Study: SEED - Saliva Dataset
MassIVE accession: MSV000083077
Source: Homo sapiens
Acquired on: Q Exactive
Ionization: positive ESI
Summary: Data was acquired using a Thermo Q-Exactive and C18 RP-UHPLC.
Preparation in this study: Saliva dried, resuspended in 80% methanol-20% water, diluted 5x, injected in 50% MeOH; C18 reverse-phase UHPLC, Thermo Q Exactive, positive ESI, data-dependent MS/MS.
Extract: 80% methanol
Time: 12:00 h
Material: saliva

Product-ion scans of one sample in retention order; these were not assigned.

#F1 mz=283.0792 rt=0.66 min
283.0790|100.00
273.0499|11.39
255.0405|17.72
166.0873|8.93
120.0807|10.47
84.9601|9.18
73.8896|7.71
72.0813|16.93

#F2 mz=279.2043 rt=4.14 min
279.2048|100.00
204.0439|36.69
200.2154|7.48
112.9496|7.12
80.9480|30.88

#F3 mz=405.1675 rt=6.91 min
405.1686|30.44
233.1186|29.15
133.0649|100.00
89.0600|5.92
83.0495|31.13

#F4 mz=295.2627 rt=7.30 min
295.2629|100.00
292.1156|5.72
107.8638|5.82
90.9765|23.57

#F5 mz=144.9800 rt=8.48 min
144.9825|4.41
121.9663|100.00
103.9557|11.37
62.9295|18.69

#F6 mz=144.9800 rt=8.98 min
144.9822|4.88
122.9697|1.11
121.9663|100.00
103.9556|11.12
62.9295|19.20

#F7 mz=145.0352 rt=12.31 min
145.0355|2.48
140.0299|2.28
126.9558|1.55
122.0194|100.00
121.9663|36.96
118.9674|2.77
104.0087|2.77
103.9556|4.57
102.9707|1.64
97.0077|7.30
84.9599|11.16
78.9974|1.67
62.9295|6.79
